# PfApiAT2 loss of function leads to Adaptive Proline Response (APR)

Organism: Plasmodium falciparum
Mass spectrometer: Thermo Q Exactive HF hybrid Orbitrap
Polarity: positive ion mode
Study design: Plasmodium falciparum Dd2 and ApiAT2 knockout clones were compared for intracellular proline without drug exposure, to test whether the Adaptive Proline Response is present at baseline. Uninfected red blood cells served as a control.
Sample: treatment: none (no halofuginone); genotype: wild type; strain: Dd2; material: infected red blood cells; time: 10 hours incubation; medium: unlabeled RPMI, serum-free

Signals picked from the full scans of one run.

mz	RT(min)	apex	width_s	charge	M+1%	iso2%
126.921	7.73	3.5e5	4	-	-	-
210.882	7.73	3.3e5	4	-	-	-
418.730	7.73	3.1e5	4	-	-	-
376.806	7.73	2.9e5	3	-	-	-
626.691	7.73	2.9e5	3	-	-	-
359.904	7.73	2.8e5	3	-	-	-
207.998	7.74	1.2e6	5	1	7	9
102.055	7.74	7.4e5	5	-	-	-
429.850	7.74	3.8e5	3	-	-	-
562.327	7.74	3.4e5	5	-	-	-
597.773	7.74	2.6e5	2	-	-	-
245.954	7.74	1.5e6	4	1	7	15
84.044	7.74	6.4e5	4	1	8	-
397.860	7.74	4.0e5	3	-	-	-
548.697	7.74	2.9e5	4	-	-	-
313.941	7.74	2.7e5	5	-	-	-
360.832	7.75	3.5e5	5	-	-	-
513.812	7.75	3.5e5	3	-	-	-
413.876	7.75	3.3e5	3	-	-	-
497.838	7.75	2.7e5	3	-	-	-
201.089	7.75	3.9e5	15	-	-	-
195.977	7.77	5.8e5	4	-	-	-
130.050	7.78	1.7e6	2	-	-	-
156.042	7.78	2.6e5	14	-	-	-
120.066	7.79	4.4e5	4	-	-	-
74.060	7.79	2.6e5	3	-	-	-
214.079	7.79	2.7e5	6	-	-	-
215.139	7.79	1.3e6	3	1	12	-
504.285	7.80	4.3e5	4	1	27	7
114.893	7.80	8.3e5	2	-	-	-
264.844	7.80	4.1e5	2	-	-	-
96.922	7.80	3.8e5	1	-	-	-
294.854	7.81	3.1e5	5	-	-	-
180.904	7.81	1.5e6	10	-	-	-
181.962	7.81	5.0e5	4	-	-	-
106.050	7.82	5.6e5	3	-	-	-
165.988	7.82	2.5e5	3	-	-	-
185.129	7.83	8.8e5	4	1	9	-
188.068	7.84	5.3e5	5	1	12	-
212.843	7.84	2.5e5	3	-	-	-
150.112	7.84	1.3e6	5	-	-	-
164.128	7.84	6.8e5	5	-	-	-
242.925	7.84	4.2e5	9	-	-	-
196.868	7.84	4.2e5	3	-	-	-
181.026	7.84	2.5e5	4	-	-	-
278.880	7.84	2.4e5	8	-	-	-
90.977	7.84	4.7e5	4	-	-	-
144.982	7.85	1.5e6	3	-	-	-
124.059	7.85	3.7e5	4	-	-	-
142.948	7.86	1.4e6	4	-	-	-
293.053	7.86	4.2e5	4	1	18	-
510.392	7.86	4.0e5	4	1	25	-
172.094	7.86	2.4e5	5	-	-	-
548.348	7.87	3.8e5	4	-	-	-
496.340	7.87	3.7e5	3	1	42	-
144.982	7.88	1.3e6	4	-	-	-
118.086	7.88	6.2e5	14	-	-	-
534.296	7.88	5.6e5	4	-	-	-
142.948	7.88	1.8e6	9	-	-	-
146.165	7.88	1.0e6	22	-	-	-
246.170	7.88	8.4e5	4	1	12	-
124.087	7.88	7.5e5	2	-	-	-
164.930	7.88	7.4e5	11	-	-	-
83.060	7.88	6.6e5	3	-	-	-
175.108	7.88	3.9e5	3	1	8	-
248.891	7.88	2.4e5	9	-	-	-
261.182	7.88	2.9e5	11	-	-	-
184.090	7.90	8.1e5	4	-	-	-
186.213	7.90	5.4e5	10	-	-	-
200.085	7.90	4.6e5	4	-	-	-
182.985	7.90	3.8e5	28	-	-	-
386.026	7.90	8.8e5	6	1	13	-
90.977	7.90	5.5e5	10	-	-	-
146.980	7.90	5.2e5	3	-	-	-
408.008	7.90	4.6e5	6	-	-	-
546.332	7.90	3.5e5	4	1	31	-
508.376	7.91	3.0e5	4	-	-	-
118.065	7.92	7.6e5	13	-	-	-
186.230	7.92	4.9e5	17	-	-	-
392.034	7.92	4.4e5	6	1	15	-
288.289	7.92	2.7e5	15	-	-	-
187.218	7.92	2.4e5	13	-	-	-
90.055	7.92	6.5e5	2	-	-	-
83.060	7.92	5.6e5	2	-	-	-
188.228	7.92	5.1e5	17	-	-	-
120.102	7.92	4.9e5	5	1	6	12
370.052	7.93	1.7e6	6	1	12	-
185.115	7.93	3.2e5	9	-	-	-
131.162	7.93	4.5e5	6	-	-	-
186.214	7.94	4.4e5	14	-	-	-
214.081	7.94	2.6e5	11	-	-	-
90.055	7.95	1.0e6	2	-	-	-
84.911	7.95	4.0e5	2	-	-	-
118.065	7.96	7.2e5	1	-	-	-
124.087	7.96	7.8e5	3	-	-	-
410.410	7.96	5.3e5	4	1	27	-
214.098	7.96	2.5e5	16	-	-	-
390.010	7.97	2.7e5	5	-	-	-
520.316	7.97	7.7e5	3	1	22	-
118.065	7.97	7.3e5	3	-	-	-
147.076	7.98	6.9e5	4	-	-	-
504.342	7.98	3.3e5	3	1	27	-
368.028	7.98	6.2e5	3	1	14	14
186.214	7.98	3.7e5	3	-	-	-
336.046	7.98	2.4e5	12	-	-	-
352.054	7.99	1.2e6	4	1	16	-
482.360	7.99	8.9e5	3	1	30	-
179.048	7.99	8.5e5	4	-	-	-
374.036	7.99	3.8e5	4	-	-	-
195.080	7.99	3.3e5	3	-	-	-
233.035	7.99	5.4e5	2	-	-	-
114.092	8.00	3.5e5	16	-	-	-
332.068	8.00	3.5e5	4	-	-	-
334.044	8.00	2.7e5	10	-	-	-
327.129	8.01	1.2e6	3	-	-	-
102.091	8.01	3.0e5	5	-	-	-
72.081	8.01	2.6e5	5	-	-	-
284.163	8.02	6.7e5	7	-	-	-
384.394	8.02	6.3e5	3	-	-	-
284.073	8.02	6.0e5	4	-	-	-
374.155	8.02	5.2e5	3	-	-	-
149.023	8.02	4.7e5	3	-	-	-
186.228	8.02	4.2e5	3	-	-	-
141.958	8.02	4.1e5	12	-	-	-
335.046	8.02	3.5e5	11	-	-	-
99.090	8.02	3.3e5	2	-	-	-
391.283	8.02	2.7e5	3	-	-	-
414.234	8.02	2.6e5	5	-	-	-
247.140	8.02	2.5e5	2	-	-	-
568.171	8.02	5.0e5	4	-	-	-
323.009	8.02	3.1e5	3	-	-	-
351.057	8.02	3.0e5	6	-	-	-
132.065	8.03	1.8e6	4	-	-	-
537.142	8.03	1.7e6	6	1	20	16
281.055	8.03	3.7e5	7	-	-	-
553.116	8.03	2.5e5	6	-	-	-
285.065	8.04	3.7e5	5	-	-	-
214.079	8.04	3.3e5	17	-	-	-
216.096	8.04	2.8e5	1	-	-	-
74.096	8.04	1.2e6	3	-	-	-
546.189	8.04	9.4e5	3	-	-	-
302.114	8.04	9.0e5	6	-	-	-
740.284	8.04	4.6e5	4	-	-	-
636.333	8.04	4.0e5	4	-	-	-
760.268	8.05	7.0e5	4	1	54	-
522.172	8.05	5.5e5	6	-	-	-
518.160	8.05	4.9e5	3	-	-	-
370.163	8.05	3.9e5	3	-	-	-
755.254	8.05	3.1e5	3	-	-	-
775.239	8.05	8.6e5	5	1	35	-
76.039	8.05	5.0e5	2	-	-	-
131.118	8.05	3.5e5	9	-	-	-
797.221	8.05	3.2e5	5	-	-	-
99.091	8.06	6.0e5	3	-	-	-
781.247	8.06	4.4e5	6	-	-	-
239.529	8.06	3.4e5	5	-	-	-
753.257	8.06	1.2e6	4	1	25	-
502.184	8.06	6.0e5	4	-	-	-
715.302	8.06	5.4e5	3	1	42	-
238.687	8.06	3.8e5	5	-	-	-
249.071	8.06	3.5e5	9	-	-	-
523.164	8.06	3.1e5	3	-	-	-
586.168	8.06	3.1e5	6	-	-	-
152.036	8.06	2.8e5	3	-	-	-
77.038	8.06	2.8e5	4	-	-	-
133.061	8.07	1.9e6	2	-	-	-
81.919	8.07	3.4e5	3	-	-	-
263.092	8.08	9.1e5	5	-	-	-
242.113	8.08	3.0e5	5	-	-	-
469.196	8.09	3.8e5	4	-	-	-
483.211	8.09	3.0e5	3	-	-	-
116.034	8.09	2.4e5	7	-	-	-
543.150	8.09	5.0e5	3	-	-	-
87.055	8.09	3.6e5	5	-	-	-
74.096	8.10	1.6e6	2	-	-	-
84.081	8.10	3.2e5	2	-	-	-
283.143	8.10	2.9e5	3	-	-	-
272.160	8.10	2.4e5	2	-	-	-
134.117	8.11	1.8e6	3	-	-	-
106.086	8.11	8.1e5	4	-	-	-
559.123	8.11	4.1e5	6	-	-	-
320.135	8.11	3.1e5	2	-	-	-
315.017	8.12	1.0e6	2	1	7	12
155.042	8.12	8.3e5	5	-	-	-
84.081	8.12	6.2e5	3	-	-	-
180.904	8.12	3.2e5	11	-	-	-
171.016	8.12	2.5e5	3	-	-	-
142.948	8.12	1.1e6	20	-	-	-
174.050	8.12	4.4e5	3	-	-	-
356.363	8.12	4.0e5	4	-	-	-
343.161	8.12	3.8e5	3	1	19	-
118.086	8.13	6.1e5	5	-	-	-
152.068	8.13	2.6e5	3	-	-	-
232.154	8.14	1.4e6	4	1	12	-
269.053	8.14	3.9e5	3	1	13	-
275.061	8.15	5.0e5	3	1	16	-
152.032	8.15	3.2e5	1	-	-	-
133.061	8.15	6.6e5	2	-	-	-
144.982	8.16	1.5e6	5	-	-	-
116.071	8.17	8.6e5	1	-	-	-
